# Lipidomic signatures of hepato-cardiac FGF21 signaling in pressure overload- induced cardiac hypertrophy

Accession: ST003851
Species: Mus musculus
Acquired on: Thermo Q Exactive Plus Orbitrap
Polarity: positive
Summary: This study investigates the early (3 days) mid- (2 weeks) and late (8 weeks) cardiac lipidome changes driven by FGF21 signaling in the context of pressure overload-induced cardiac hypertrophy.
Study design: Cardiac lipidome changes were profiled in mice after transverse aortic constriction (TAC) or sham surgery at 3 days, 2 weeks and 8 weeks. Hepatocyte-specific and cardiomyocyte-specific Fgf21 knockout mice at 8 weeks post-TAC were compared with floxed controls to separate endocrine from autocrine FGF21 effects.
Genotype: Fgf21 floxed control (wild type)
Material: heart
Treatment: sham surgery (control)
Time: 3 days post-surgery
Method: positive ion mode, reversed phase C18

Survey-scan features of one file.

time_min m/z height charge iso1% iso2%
9.61 176.128 1.0e5 - - -
9.63 796.582 3.7e5 - - -
9.63 701.410 1.4e5 - - -
9.63 757.556 1.2e5 - - -
9.63 198.149 8.5e4 - - -
9.67 796.619 2.9e5 - - -
9.67 1486.081 1.4e5 1 87 53
9.67 1432.001 8.9e4 - - -
9.69 184.073 1.6e6 - - -
9.69 171.185 8.7e5 - - -
9.69 556.442 7.7e4 - - -
9.71 791.538 8.7e5 - - -
9.71 835.588 6.5e5 - - -
9.71 537.535 5.7e5 - - -
9.71 256.263 9.6e4 - - -
9.71 872.602 9.5e4 - - -
9.73 855.657 1.5e6 - - -
9.73 714.544 1.7e5 - - -
9.73 531.900 1.7e5 2 68 -
9.73 831.573 1.4e5 - - -
9.73 631.566 1.3e5 - - -
9.73 783.636 1.3e5 - - -
9.73 194.374 1.1e5 - - -
9.73 883.686 9.8e4 - - -
9.73 438.297 8.4e4 - - -
9.73 998.288 8.1e4 - - -
9.73 165.147 7.7e4 - - -
9.74 860.614 1.8e5 1 67 -
9.74 564.535 1.4e5 - - -
9.74 841.643 1.3e5 - - -
9.74 222.112 1.3e5 - - -
9.74 153.091 1.1e5 - - -
9.74 807.513 9.3e4 - - -
9.74 800.614 8.9e4 - - -
9.74 767.857 8.2e4 - - -
9.74 638.609 7.9e4 - - -
9.74 158.096 7.6e4 - - -
9.76 184.073 1.7e6 - - -
9.76 869.673 9.8e5 1 55 15
9.76 844.636 2.1e5 1 58 -
